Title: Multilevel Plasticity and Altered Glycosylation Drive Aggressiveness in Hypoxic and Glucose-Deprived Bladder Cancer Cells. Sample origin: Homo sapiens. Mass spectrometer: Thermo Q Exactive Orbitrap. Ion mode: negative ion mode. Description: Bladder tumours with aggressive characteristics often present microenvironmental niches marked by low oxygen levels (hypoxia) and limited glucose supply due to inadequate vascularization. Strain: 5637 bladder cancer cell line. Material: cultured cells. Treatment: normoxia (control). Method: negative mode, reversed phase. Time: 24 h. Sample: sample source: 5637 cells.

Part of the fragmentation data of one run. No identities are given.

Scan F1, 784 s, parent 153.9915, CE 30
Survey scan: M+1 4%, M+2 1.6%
idx;mass/charge;RA
1;63.038;3
2;66.009;6
3;68.994;4
4;70.941;3
5;74.025;3
6;80.964;4
7;85.003;63
8;87.999;100
9;92.091;3
10;96.959;7
11;103.995;6
12;104.110;3
13;127.025;70
14;153.992;75

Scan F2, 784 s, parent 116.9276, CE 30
idx;mass/charge;RA
1;66.009;14
2;90.009;3
3;99.925;25
4;100.925;3
5;116.928;100

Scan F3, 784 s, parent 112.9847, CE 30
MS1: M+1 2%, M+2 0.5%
idx;mass/charge;RA
1;68.995;100
2;79.956;3
3;95.951;10
4;112.985;3

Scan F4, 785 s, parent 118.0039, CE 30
idx;mass/charge;RA
1;66.009;100
2;100.925;6
3;118.004;16

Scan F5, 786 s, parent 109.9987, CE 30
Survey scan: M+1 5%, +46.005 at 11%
idx;mass/charge;RA
1;65.997;3
2;66.008;2
3;78.907;2
4;99.925;7
5;109.999;100

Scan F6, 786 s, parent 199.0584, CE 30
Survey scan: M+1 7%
idx;mass/charge;RA
1;61.987;100
2;165.069;3
3;165.124;2
4;172.037;2

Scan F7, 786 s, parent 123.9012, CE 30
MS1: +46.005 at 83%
idx;mass/charge;RA
1;65.997;14
2;79.956;13
3;94.979;12
4;96.019;21
5;96.959;16
6;106.980;3
7;123.901;100

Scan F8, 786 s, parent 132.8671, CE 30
idx;mass/charge;RA
1;68.995;63
2;79.956;3
3;90.009;4
4;96.022;3
5;106.004;4
6;112.985;18
7;115.920;49
8;132.867;100

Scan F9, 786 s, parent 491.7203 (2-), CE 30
idx;mass/charge;RA
1;79.956;100
2;143.901;45
3;235.102;5
4;432.048;2
5;660.290;2

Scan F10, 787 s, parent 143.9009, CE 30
idx;mass/charge;RA
1;79.956;100
2;80.964;2
3;143.901;3

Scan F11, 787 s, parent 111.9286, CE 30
idx;mass/charge;RA
1;63.961;21
2;68.995;100
3;79.956;66
4;95.951;11
5;111.929;21

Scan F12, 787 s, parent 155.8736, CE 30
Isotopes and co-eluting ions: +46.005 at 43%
idx;mass/charge;RA
1;57.974;100
2;66.009;7
3;74.990;3
4;77.005;23
5;79.956;3
6;80.964;33
7;85.003;30
8;93.001;13
9;96.959;5
10;102.009;3
11;108.990;11
12;113.926;11
13;155.874;85

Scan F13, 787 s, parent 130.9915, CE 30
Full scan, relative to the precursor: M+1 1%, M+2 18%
idx;mass/charge;RA
1;61.987;100
2;115.920;2

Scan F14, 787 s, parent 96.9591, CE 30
idx;mass/charge;RA
1;79.956;6
2;83.929;1
3;92.112;1
4;96.959;100

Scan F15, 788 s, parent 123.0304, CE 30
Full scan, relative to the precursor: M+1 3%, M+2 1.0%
idx;mass/charge;RA
1;64.006;5
2;65.997;7
3;71.026;4
4;79.956;22
5;82.939;3
6;94.980;6
7;96.019;100
8;123.029;4

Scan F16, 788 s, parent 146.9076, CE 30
idx;mass/charge;RA
1;57.974;8
2;61.987;100
3;80.964;2
4;146.908;5

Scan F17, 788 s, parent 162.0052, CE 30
idx;mass/charge;RA
1;61.987;11
2;66.009;46
3;79.956;2
4;115.920;100
5;116.920;9
6;118.015;70
7;118.992;6

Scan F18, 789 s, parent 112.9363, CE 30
idx;mass/charge;RA
1;68.995;100
2;79.956;2
3;95.951;10
4;112.936;3

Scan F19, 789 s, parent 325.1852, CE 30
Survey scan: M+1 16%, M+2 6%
idx;mass/charge;RA
1;54.945;4
2;63.082;3
3;71.105;5
4;162.117;5
5;165.078;5
6;175.094;5
7;183.012;32
8;269.752;5
9;325.185;100

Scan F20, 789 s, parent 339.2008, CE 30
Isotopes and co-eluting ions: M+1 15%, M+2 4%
idx;mass/charge;RA
1;70.080;6
2;76.037;5
3;137.004;7
4;165.073;12
5;183.012;28
6;206.208;6
7;339.201;100

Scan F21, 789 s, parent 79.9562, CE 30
idx;mass/charge;RA
1;79.956;100

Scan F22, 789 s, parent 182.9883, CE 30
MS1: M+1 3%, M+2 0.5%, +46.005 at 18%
idx;mass/charge;RA
1;68.995;57
2;112.985;100

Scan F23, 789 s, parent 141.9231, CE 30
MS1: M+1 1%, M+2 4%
idx;mass/charge;RA
1;99.925;100
2;100.925;7
3;109.933;12
4;141.923;7

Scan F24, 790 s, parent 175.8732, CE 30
idx;mass/charge;RA
1;79.956;4
2;95.916;100

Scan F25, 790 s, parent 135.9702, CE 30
idx;mass/charge;RA
1;65.013;6
2;65.997;3
3;66.008;7
4;80.964;6
5;87.999;4
6;93.020;7
7;109.941;100
8;135.970;24

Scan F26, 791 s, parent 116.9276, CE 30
idx;mass/charge;RA
1;66.009;14
2;90.008;2
3;99.925;25
4;100.925;3
5;116.928;100

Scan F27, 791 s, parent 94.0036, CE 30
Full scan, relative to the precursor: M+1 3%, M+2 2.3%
idx;mass/charge;RA
1;50.042;10
2;65.013;11
3;65.997;19
4;66.008;19
5;79.956;29
6;94.004;100

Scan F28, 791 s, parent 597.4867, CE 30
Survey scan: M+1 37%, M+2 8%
idx;mass/charge;RA
1;61.987;100
2;152.996;3
3;165.125;3
4;281.251;3
5;472.931;2

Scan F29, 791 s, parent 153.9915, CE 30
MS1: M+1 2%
idx;mass/charge;RA
1;66.008;3
2;68.994;4
3;75.007;3
4;85.003;71
5;87.999;100
6;96.959;16
7;102.030;4
8;103.995;5
9;104.027;3
10;127.025;82
11;153.991;82

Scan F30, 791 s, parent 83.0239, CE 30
idx;mass/charge;RA
1;60.371;2
2;66.958;5
3;83.024;100
